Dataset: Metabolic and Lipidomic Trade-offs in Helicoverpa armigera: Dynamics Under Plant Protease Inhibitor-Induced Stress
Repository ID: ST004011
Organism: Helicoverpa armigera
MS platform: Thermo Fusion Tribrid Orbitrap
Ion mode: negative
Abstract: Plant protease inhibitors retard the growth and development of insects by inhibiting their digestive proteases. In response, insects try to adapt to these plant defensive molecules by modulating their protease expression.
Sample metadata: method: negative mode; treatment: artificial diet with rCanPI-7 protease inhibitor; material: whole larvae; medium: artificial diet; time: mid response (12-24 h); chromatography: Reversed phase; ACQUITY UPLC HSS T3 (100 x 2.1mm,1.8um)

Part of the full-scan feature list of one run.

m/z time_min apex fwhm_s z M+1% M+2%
648.8535 8.23 2.1e4 97 - - -
611.4906 8.23 1.7e4 20 - - -
355.2856 8.23 1.4e4 20 - - -
985.6051 8.23 1.2e4 7 - - -
795.4265 8.26 2.7e4 29 1 44 -
970.5513 8.26 1.5e4 11 1 79 -
594.8432 8.26 1.5e4 91 - - -
640.8402 8.26 1.2e4 32 - - -
383.3535 8.26 1.2e4 16 - - -
808.8350 8.26 9.7e3 23 - - -
659.4515 8.29 7.0e4 30 1 42 -
568.8408 8.29 2.4e4 27 - - -
500.8530 8.29 2.4e4 100 - - -
683.5011 8.29 2.1e4 14 - - -
519.4063 8.29 1.7e4 25 - - -
657.8894 8.29 1.6e4 88 - - -
704.8159 8.29 1.6e4 30 - - -
987.6203 8.29 1.5e4 11 - - -
1034.6309 8.29 1.2e4 9 - - -
459.8845 8.29 9.6e3 84 - - -
459.3275 8.29 9.3e3 7 - - -
724.8734 8.32 6.8e4 99 - - -
714.8447 8.32 4.6e4 32 1 11 -
727.4389 8.32 3.8e4 29 1 41 -
745.4995 8.32 2.8e4 14 - - -
619.4223 8.32 2.0e4 12 1 35 -
813.4868 8.32 1.6e4 20 1 51 -
609.3933 8.32 1.2e4 11 - - -
881.4747 8.32 1.1e4 12 1 57 -
265.9509 8.32 1.1e4 91 - - -
569.3853 8.32 9.9e3 12 - - -
593.4064 8.32 9.8e3 11 - - -
582.8815 8.35 4.5e4 109 1 14 -
860.8483 8.35 2.1e4 18 - - -
636.8283 8.35 2.0e4 27 - - -
572.8526 8.35 1.6e4 37 - - -
570.8375 8.35 1.4e4 30 - - -
575.4585 8.35 1.4e4 32 - - -
931.4013 8.35 1.3e4 32 1 59 -
708.8277 8.35 1.2e4 21 - - -
786.8443 8.35 1.2e4 32 - - -
706.8126 8.35 1.2e4 27 - - -
736.4932 8.35 1.1e4 23 - - -
435.8942 8.35 1.0e4 57 - - -
298.8875 8.35 9.9e3 82 - - -
566.9033 8.35 9.3e3 55 - - -
646.8571 8.38 6.2e4 99 1 13 -
713.5218 8.38 5.2e4 18 1 45 -
771.5162 8.38 4.1e4 48 - - -
512.8787 8.38 3.5e4 102 - - -
580.8660 8.38 2.8e4 102 - - -
839.5030 8.38 2.5e4 41 1 55 -
469.9132 8.38 2.2e4 97 - - -
907.4903 8.38 1.8e4 14 1 61 -
850.8195 8.38 1.6e4 25 - - -
740.8474 8.38 1.4e4 93 - - -
458.8687 8.38 1.3e4 82 - - -
578.8694 8.41 9.4e4 99 - - -
672.8599 8.41 2.1e4 102 - - -
863.4139 8.41 1.7e4 34 - - -
659.5266 8.41 1.4e4 50 - - -
638.8251 8.41 1.3e4 27 - - -
296.8905 8.41 1.3e4 37 - - -
395.2781 8.41 1.3e4 16 - - -
366.8749 8.41 1.0e4 98 - - -
622.7936 8.41 9.6e3 79 - - -
374.9068 8.44 9.3e4 104 - - -
306.9193 8.44 8.5e4 106 - - -
1013.4760 8.44 5.9e4 79 1 55 23
521.9141 8.44 3.2e4 100 1 47 -
376.9039 8.44 3.1e4 97 - - -
308.9164 8.44 2.7e4 102 - - -
807.4734 8.44 1.7e4 23 1 65 -
526.8565 8.44 1.6e4 50 - - -
911.5692 8.44 1.3e4 9 - - -
975.4771 8.44 1.1e4 46 1 83 -
399.1847 8.47 7.2e4 16 1 16 -
444.8913 8.47 3.8e4 100 - - -
361.1635 8.47 3.0e4 13 - - -
1149.4508 8.47 2.7e4 55 1 57 -
428.1875 8.47 2.5e4 18 - - -
595.4350 8.47 1.9e4 32 - - -
332.9221 8.47 1.6e4 81 - - -
409.1930 8.47 1.5e4 11 - - -
776.5461 8.47 1.3e4 27 - - -
599.3627 8.47 1.2e4 13 - - -
351.2519 8.47 1.1e4 13 - - -
643.4800 8.47 1.1e4 12 - - -
507.8762 8.47 1.1e4 104 - - -
603.4058 8.47 1.1e4 21 - - -
690.7811 8.47 9.5e3 34 - - -
667.4800 8.47 9.5e3 45 - - -
721.5270 8.50 8.4e4 23 1 40 -
627.4405 8.50 6.8e4 11 1 45 31
387.1147 8.50 6.8e4 38 - - -
666.4540 8.50 5.5e4 7 1 42 -
609.4745 8.50 4.7e4 27 1 42 -
683.4667 8.50 4.7e4 13 1 52 22
238.9318 8.50 4.6e4 99 - - -
536.8848 8.50 3.8e4 90 - - -
473.2831 8.50 2.9e4 18 1 22 -
461.1445 8.50 2.9e4 9 - - -
710.4853 8.50 2.9e4 11 1 45 -
629.4565 8.50 2.8e4 7 1 60 -
341.1091 8.50 2.7e4 38 - - -
807.5252 8.50 2.7e4 11 1 58 -
236.1055 8.50 2.5e4 23 - - -
381.1954 8.50 2.5e4 9 - - -
470.1980 8.50 2.4e4 11 - - -
583.4587 8.50 2.3e4 16 1 35 -
654.4592 8.50 2.3e4 7 - - -
458.1453 8.50 2.0e4 9 - - -
455.1460 8.50 1.9e4 7 - - -
329.2700 8.50 1.9e4 18 - - -
603.4400 8.50 1.9e4 18 - - -
553.4479 8.50 1.9e4 13 - - -
746.5010 8.50 1.8e4 21 - - -
708.4703 8.50 1.6e4 9 - - -
457.1444 8.50 1.3e4 7 - - -
257.0520 8.50 1.2e4 95 - - -
487.2269 8.50 1.2e4 13 - - -
377.3064 8.50 1.1e4 11 - - -
659.4668 8.50 9.8e3 11 - - -
221.1548 8.50 9.3e3 20 - - -
468.8970 8.53 4.3e4 91 - - -
747.5162 8.53 4.0e4 11 1 39 -
1081.4633 8.53 3.3e4 68 1 56 28
645.4857 8.53 2.7e4 16 1 42 -
418.8309 8.53 2.2e4 50 - - -
377.0860 8.53 2.2e4 20 - - -
789.5189 8.53 2.1e4 20 1 60 -
459.1435 8.53 2.0e4 9 - - -
554.8060 8.53 1.7e4 39 - - -
460.1455 8.53 1.6e4 7 - - -
681.4508 8.53 1.5e4 14 - - -
322.9140 8.53 1.4e4 54 - - -
883.4904 8.53 1.3e4 29 - - -
875.5106 8.53 1.2e4 9 - - -
579.4638 8.53 1.1e4 29 - - -
734.5223 8.53 1.0e4 14 - - -
465.3414 8.53 1.0e4 21 - - -
328.1688 8.53 9.2e3 41 - - -
265.1482 8.56 2.9e4 18 - - -
400.9095 8.56 2.7e4 82 - - -
350.8433 8.56 2.4e4 46 - - -
815.5032 8.56 1.9e4 29 1 55 -
947.4973 8.56 1.8e4 93 - - -
564.4044 8.56 1.8e4 13 - - -
829.4886 8.56 1.4e4 25 - - -
691.4800 8.56 1.3e4 20 - - -
458.8796 8.56 1.1e4 46 - - -
671.5015 8.56 1.0e4 13 - - -
390.8921 8.56 9.8e3 27 - - -
317.9514 8.59 2.2e4 81 - - -
486.8187 8.59 1.8e4 55 - - -
506.2436 8.59 1.6e4 14 - - -
834.5515 8.59 1.4e4 16 - - -
447.3486 8.59 1.3e4 13 - - -
249.9640 8.59 1.3e4 77 - - -
723.5541 8.59 9.4e3 23 - - -
1000.6166 8.62 5.7e4 9 1 57 23
841.5187 8.62 4.3e4 30 1 43 -
1097.5807 8.62 3.9e4 11 1 68 -
909.5063 8.62 3.2e4 29 1 48 -
1055.6150 8.62 2.6e4 11 1 67 -
1039.6292 8.62 2.3e4 11 1 79 -
309.2802 8.62 2.3e4 14 - - -
983.5879 8.62 2.1e4 13 1 83 -
864.5987 8.62 2.1e4 22 1 63 -
977.4934 8.62 2.0e4 32 1 54 -
409.2056 8.62 1.9e4 11 - - -
1045.4809 8.62 1.2e4 27 - - -
773.5315 8.65 6.7e4 30 - - -
879.5041 8.65 4.0e4 18 1 52 -
860.5672 8.65 3.7e4 20 1 53 -
961.6635 8.65 1.9e4 13 - - -
1019.5643 8.65 1.7e4 14 - - -
769.4611 8.65 1.6e4 16 - - -
831.4886 8.65 1.2e4 29 - - -
729.1792 8.65 1.1e4 9 - - -
1075.5831 8.68 5.9e4 16 1 72 32
730.5043 8.68 3.5e4 20 1 36 -
728.4890 8.68 3.0e4 23 - - -
1043.5127 8.68 1.7e4 14 1 80 -
603.4523 8.68 1.0e4 14 - - -
816.5409 8.71 3.7e4 22 1 43 -
818.5570 8.74 5.4e4 23 1 55 15
926.5246 8.74 3.2e4 57 1 31 -
763.4999 8.74 2.5e4 27 1 51 -
439.3223 8.74 2.4e4 13 - - -
980.5467 8.74 1.7e4 22 - - -
727.4888 8.74 1.6e4 18 - - -
991.4786 8.74 1.6e4 16 - - -
1059.4655 8.74 1.3e4 18 - - -
863.4637 8.74 1.1e4 16 - - -
691.5041 8.77 4.0e4 16 1 42 -
809.4893 8.77 3.7e4 27 1 64 -
607.4223 8.77 3.3e4 18 1 41 -
912.5597 8.77 2.3e4 20 1 45 -
701.4736 8.77 2.0e4 18 - - -
